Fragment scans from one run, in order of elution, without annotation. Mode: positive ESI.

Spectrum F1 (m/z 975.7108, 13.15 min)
mz <- c(259.2079, 278.2187, 317.2068, 319.2275, 427.3456, 433.2927, 434.2984, 447.3096, 448.3120, 549.3771, 550.3741, 551.3911, 552.3952, 608.2615, 743.5510, 744.5396, 859.6225, 860.6335, 861.6425, 973.6091, 973.6893, 975.7112)
abundance <- c(6, 8, 14, 5, 7, 9, 5, 10, 7, 20, 9, 14, 10, 7, 7, 8, 27, 8, 7, 9, 18, 100)

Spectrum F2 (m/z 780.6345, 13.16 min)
mz <- c(104.1049, 144.1006, 146.1170, 236.1459, 252.1427, 407.3367, 480.3687, 498.3793, 499.3824, 500.3924, 501.3930, 514.4114, 516.3901, 517.3969, 764.6407, 765.6359, 776.5386, 777.5548, 777.6786, 778.5547, 778.6693, 780.6336)
abundance <- c(13, 6, 11, 22, 14, 6, 6, 14, 8, 14, 10, 18, 25, 9, 19, 7, 8, 13, 19, 13, 28, 100)

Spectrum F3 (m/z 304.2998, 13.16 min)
mz <- c(212.2365, 304.2986)
abundance <- c(13, 100)

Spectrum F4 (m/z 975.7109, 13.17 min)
mz <- c(277.2166, 317.2113, 427.3434, 433.2938, 435.3085, 436.3103, 447.2997, 448.3033, 549.3748, 550.3876, 551.3928, 552.3932, 609.2711, 743.5523, 744.5626, 859.6216, 860.6304, 860.7164, 862.6402, 973.5949, 973.6805, 975.7127)
abundance <- c(12, 10, 12, 15, 9, 10, 10, 8, 14, 8, 29, 11, 7, 12, 8, 30, 18, 8, 8, 15, 7, 100)

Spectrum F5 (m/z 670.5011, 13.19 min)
mz <- c(114.0739, 167.9946, 237.1533, 283.2599, 337.2253, 352.2855, 381.3142, 442.3575, 446.2566, 447.2543, 447.3549, 456.2889, 460.3608, 558.3785, 559.3738, 629.3808, 650.6161, 667.6036, 668.4897, 668.5427, 668.5915, 670.5020)
abundance <- c(9, 12, 8, 9, 11, 15, 6, 6, 22, 15, 9, 8, 6, 28, 17, 7, 7, 17, 8, 15, 18, 100)

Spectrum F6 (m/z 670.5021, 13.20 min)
mz <- c(144.1004, 177.0885, 236.1466, 243.1177, 256.1396, 279.1567, 352.2827, 428.2436, 446.2509, 446.3362, 447.2624, 460.3600, 461.3725, 558.3774, 559.3766, 667.5935, 668.3776, 668.5388, 668.5936, 668.6273, 670.5037)
abundance <- c(4, 6, 4, 4, 6, 4, 7, 4, 21, 9, 8, 8, 4, 19, 11, 19, 6, 11, 6, 12, 100)

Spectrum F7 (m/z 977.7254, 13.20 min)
mz <- c(84.9541, 261.2190, 277.2141, 299.0605, 319.2271, 427.3379, 435.3138, 449.3192, 551.3912, 552.4322, 608.2550, 745.5537, 859.6267, 861.6355, 862.6390, 973.5919, 973.6672, 974.6286, 975.4578, 975.5739, 975.7067, 977.7210)
abundance <- c(7, 10, 10, 11, 21, 17, 14, 9, 27, 8, 9, 10, 11, 17, 13, 9, 14, 9, 8, 9, 21, 100)

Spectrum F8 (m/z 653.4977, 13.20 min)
mz <- c(150.1306, 173.0960, 236.1501, 237.0838, 240.0944, 275.1906, 354.2627, 425.3034, 428.3347, 430.3474, 446.3474, 447.3539, 454.3273, 480.4579, 616.4174, 649.5612, 650.4351, 650.5511, 651.4642, 651.5532, 651.5657, 653.4946)
abundance <- c(7, 9, 13, 14, 4, 6, 4, 6, 7, 5, 23, 7, 6, 7, 5, 5, 8, 7, 5, 12, 9, 100)

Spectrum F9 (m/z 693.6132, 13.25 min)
mz <- c(265.2490, 308.2964, 308.9411, 311.3017, 350.2664, 352.2837, 353.2910, 354.2968, 366.3011, 380.3147, 381.3159, 411.3542, 439.3897, 440.3830, 444.4291, 460.3629, 472.3644, 474.4169, 691.4277, 691.4771, 691.5916, 693.6148)
abundance <- c(6, 4, 3, 5, 15, 15, 4, 5, 6, 26, 6, 5, 9, 5, 3, 5, 5, 4, 5, 6, 6, 100)

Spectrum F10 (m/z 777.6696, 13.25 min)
mz <- c(200.1254, 201.1272, 236.1522, 252.1477, 406.3254, 407.3340, 482.3832, 497.4053, 498.3788, 500.3893, 501.3989, 502.4036, 514.4072, 515.4037, 516.3926, 517.3937, 763.6387, 764.6364, 773.6129, 774.6129, 775.5272, 777.6733)
abundance <- c(19, 15, 27, 20, 25, 32, 29, 16, 42, 24, 29, 16, 32, 19, 41, 22, 21, 54, 21, 16, 32, 100)

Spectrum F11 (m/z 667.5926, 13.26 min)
mz <- c(145.1026, 146.1185, 147.1180, 173.1277, 204.1407, 236.1517, 264.2699, 294.1328, 298.1275, 334.1606, 353.2865, 380.3199, 406.2554, 446.2520, 446.3425, 475.3704, 490.1500, 544.4227, 558.3726, 559.3806, 664.4577, 667.5885)
abundance <- c(21, 32, 22, 20, 18, 27, 20, 19, 20, 23, 18, 21, 17, 71, 33, 20, 23, 16, 100, 28, 24, 90)

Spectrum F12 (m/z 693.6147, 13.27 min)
mz <- c(116.0711, 116.1135, 165.1232, 219.2108, 237.2202, 265.2596, 308.2949, 350.2668, 352.2860, 353.2865, 380.3142, 411.3581, 439.3923, 440.3905, 456.3587, 460.3643, 500.4135, 690.6478, 691.3171, 691.4562, 691.5983, 693.6159)
abundance <- c(9, 3, 3, 4, 5, 3, 3, 9, 11, 5, 13, 5, 5, 3, 4, 6, 3, 3, 3, 7, 5, 100)

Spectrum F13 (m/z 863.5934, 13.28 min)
mz <- c(217.1016, 245.0844, 249.1102, 257.1179, 287.0918, 293.1019, 312.0845, 341.2726, 351.1095, 531.2339, 591.2590, 592.2621, 593.2894, 631.4061, 801.5568, 859.6122, 860.6037, 860.6729, 860.7151, 861.5585, 861.6724, 863.5815)
abundance <- c(6, 5, 6, 6, 6, 7, 6, 7, 11, 7, 100, 6, 6, 6, 5, 9, 9, 6, 7, 40, 8, 32)

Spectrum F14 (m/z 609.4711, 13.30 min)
mz <- c(153.1282, 221.1539, 283.2650, 294.2491, 324.3322, 366.3340, 591.4865, 606.4177, 606.4791, 607.3812, 607.4462, 607.5626, 609.4677)
abundance <- c(8, 10, 7, 7, 5, 7, 6, 5, 9, 10, 7, 7, 100)

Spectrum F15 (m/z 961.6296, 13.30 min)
mz <- c(126.0601, 205.0894, 228.1558, 285.1130, 331.1212, 349.1294, 360.1752, 367.1411, 370.1601, 388.1799, 405.1961, 407.1822, 423.2027, 726.4976, 786.4944, 898.6400, 901.5945, 957.6674, 958.6536, 959.2734, 959.6587, 961.6274)
abundance <- c(10, 11, 8, 13, 12, 27, 9, 8, 9, 13, 10, 13, 10, 10, 11, 15, 14, 11, 64, 11, 57, 100)

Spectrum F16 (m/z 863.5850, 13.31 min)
mz <- c(163.0633, 204.1534, 217.0795, 247.0987, 291.0859, 293.1031, 293.1279, 311.1097, 333.0974, 351.1060, 587.2264, 591.2612, 592.2609, 803.5682, 859.3001, 859.6287, 860.6550, 860.7249, 861.4752, 861.5659, 861.6803, 863.5841)
abundance <- c(5, 7, 6, 10, 5, 7, 5, 15, 5, 5, 7, 100, 12, 13, 6, 11, 5, 6, 8, 35, 10, 49)

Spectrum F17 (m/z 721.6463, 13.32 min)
mz <- c(116.0711, 117.0730, 135.1182, 265.2511, 336.3244, 352.2854, 378.2984, 379.3041, 380.3161, 381.3199, 382.3217, 398.3268, 408.3452, 411.3596, 439.3897, 440.3910, 719.4869, 719.6302, 721.6455)
abundance <- c(12, 2, 2, 4, 3, 6, 5, 2, 56, 14, 3, 3, 2, 3, 11, 3, 4, 12, 100)

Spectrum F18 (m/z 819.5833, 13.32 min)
mz <- c(189.0830, 283.2626, 408.2280, 472.3645, 474.3692, 536.2355, 538.2504, 539.2502, 552.3685, 710.5912, 751.5249, 776.5464, 791.5840, 801.5561, 803.5724, 816.2733, 816.5824, 816.6303, 817.5552, 817.6246, 819.5826)
abundance <- c(5, 6, 4, 6, 4, 6, 5, 3, 4, 5, 4, 4, 4, 6, 5, 5, 5, 7, 18, 18, 100)

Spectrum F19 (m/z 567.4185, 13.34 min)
mz <- c(133.1035, 145.0977, 147.1196, 157.1014, 159.1151, 161.0958, 161.1310, 177.1637, 187.1486, 189.1659, 197.1310, 245.1558, 249.1639, 267.2114, 282.2813, 310.3152, 474.3558, 475.3589, 476.3594, 530.5076, 564.5320, 567.4202)
abundance <- c(11, 23, 10, 29, 14, 12, 15, 10, 13, 12, 11, 14, 13, 11, 12, 14, 12, 74, 48, 10, 12, 100)

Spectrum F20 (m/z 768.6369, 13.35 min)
mz <- c(189.1221, 192.1867, 236.1507, 448.3378, 500.3976, 502.4096, 503.4062, 511.2977, 512.3837, 520.3722, 530.4176, 623.4294, 764.6429, 765.1595, 765.5005, 765.6394, 765.9604, 766.1631, 766.4063, 766.5284, 766.6490, 768.6370)
abundance <- c(7, 8, 17, 8, 8, 19, 6, 8, 7, 6, 7, 7, 10, 27, 20, 11, 7, 34, 7, 9, 33, 100)

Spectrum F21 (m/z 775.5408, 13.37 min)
mz <- c(186.0763, 218.1477, 236.1497, 239.0910, 247.1645, 267.0796, 272.2035, 409.1917, 410.2102, 419.9222, 496.3943, 500.3928, 502.4240, 514.4036, 516.3954, 551.2856, 663.4143, 664.4124, 772.5172, 772.6072, 773.6005, 775.5459)
abundance <- c(8, 9, 15, 7, 8, 15, 10, 9, 9, 14, 9, 15, 11, 16, 10, 18, 27, 9, 8, 11, 16, 100)

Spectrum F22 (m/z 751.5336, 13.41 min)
mz <- c(104.1068, 185.0426, 239.2345, 380.3182, 406.3318, 407.3343, 408.3390, 465.4115, 466.4143, 469.2784, 475.3285, 495.2969, 496.2991, 497.3093, 498.3165, 500.3909, 516.3854, 523.3284, 747.6627, 748.6668, 749.6721, 751.5350)
abundance <- c(4, 3, 4, 3, 14, 12, 5, 5, 4, 6, 3, 14, 4, 28, 7, 4, 4, 4, 9, 22, 5, 100)

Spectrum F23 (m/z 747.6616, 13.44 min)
mz <- c(116.0691, 127.0382, 300.0625, 311.2607, 313.2732, 362.3407, 380.3089, 406.3318, 407.3345, 408.3413, 465.4054, 466.4091, 469.2827, 488.3891, 495.2907, 497.3064, 549.4891, 584.5549, 709.3823, 743.5614, 744.6035, 747.6631)
abundance <- c(4, 5, 4, 9, 7, 6, 5, 46, 19, 7, 12, 5, 7, 5, 19, 7, 5, 4, 9, 4, 5, 100)

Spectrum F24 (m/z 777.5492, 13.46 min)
mz <- c(104.1069, 236.1488, 252.1444, 339.2867, 406.3329, 495.2941, 496.2966, 497.3067, 498.3799, 500.3931, 502.4124, 514.4042, 515.3689, 516.3930, 523.3264, 524.3251, 764.6374, 765.6323, 773.6085, 774.6155, 775.5269, 777.5492)
abundance <- c(3, 5, 6, 3, 2, 27, 6, 3, 2, 3, 3, 4, 2, 4, 14, 4, 5, 2, 2, 2, 10, 100)

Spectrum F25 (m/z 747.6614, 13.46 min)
mz <- c(116.0722, 236.1543, 291.2712, 313.2816, 360.3356, 362.3502, 363.3498, 380.3191, 389.3160, 406.3326, 407.3359, 408.3414, 439.3858, 465.4052, 466.4118, 495.2897, 497.3056, 498.3474, 500.3991, 743.5867, 745.5934, 747.6605)
abundance <- c(5, 3, 7, 3, 3, 7, 3, 3, 3, 39, 16, 5, 3, 11, 3, 8, 5, 3, 5, 4, 4, 100)

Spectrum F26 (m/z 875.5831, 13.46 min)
mz <- c(259.0978, 261.1106, 277.1080, 305.1041, 323.1156, 525.6154, 533.2616, 553.2833, 554.2938, 565.2446, 592.2705, 593.2714, 594.2778, 597.2719, 703.4431, 812.5922, 815.5602, 816.5695, 871.5696, 872.6196, 873.6201, 875.5834)
abundance <- c(13, 9, 12, 17, 42, 8, 11, 15, 10, 11, 16, 33, 19, 13, 10, 12, 7, 13, 20, 42, 23, 100)

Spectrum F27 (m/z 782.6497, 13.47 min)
mz <- c(236.1483, 252.1455, 480.3692, 495.2842, 496.2951, 498.3829, 499.3840, 500.3943, 502.4055, 514.3730, 516.3920, 524.3274, 710.6381, 764.6353, 765.6359, 778.5555, 779.5521, 779.6679, 780.4996, 780.5580, 780.6349, 782.6495)
abundance <- c(16, 10, 10, 9, 13, 13, 9, 14, 12, 11, 14, 11, 8, 14, 15, 46, 36, 18, 10, 27, 100, 46)

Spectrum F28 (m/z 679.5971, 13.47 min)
mz <- c(115.0854, 162.1138, 191.1071, 236.1490, 247.2553, 265.2529, 365.2774, 380.3185, 397.3419, 398.3499, 442.3497, 446.3461, 454.3635, 460.3569, 472.3662, 473.3684, 676.4166, 676.4620, 676.5308, 677.4459, 677.4895, 679.5911)
abundance <- c(27, 25, 17, 53, 18, 17, 19, 35, 16, 19, 17, 91, 23, 19, 100, 32, 20, 31, 24, 41, 32, 44)

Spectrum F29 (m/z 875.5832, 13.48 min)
mz <- c(231.1016, 259.0968, 277.1071, 287.0898, 305.1029, 323.1126, 324.1189, 379.1725, 533.2573, 553.2820, 592.2646, 593.2758, 594.2755, 597.2706, 598.2756, 812.5925, 815.5719, 816.5655, 871.5734, 872.6211, 873.6214, 875.5858)
abundance <- c(8, 9, 15, 7, 16, 30, 12, 11, 9, 11, 10, 20, 22, 16, 8, 9, 18, 9, 12, 34, 18, 100)

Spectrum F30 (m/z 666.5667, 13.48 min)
mz <- c(122.1124, 144.1057, 162.1123, 218.1342, 219.1532, 264.2607, 283.2597, 352.2793, 410.3619, 428.3450, 430.3528, 431.3556, 443.3739, 444.3600, 446.3488, 454.3524, 455.3481, 460.3615, 663.6199, 664.4427, 664.9512, 666.5656)
abundance <- c(8, 19, 6, 12, 10, 9, 9, 8, 7, 9, 44, 15, 6, 15, 10, 10, 12, 8, 6, 9, 8, 100)

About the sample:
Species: Cyanobacteria
Instrument: maXis
Preparation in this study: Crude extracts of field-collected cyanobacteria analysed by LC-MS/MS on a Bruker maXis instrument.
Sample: method: maXis LC-MS/MS; material: field-collected marine cyanobacteria crude extract
Data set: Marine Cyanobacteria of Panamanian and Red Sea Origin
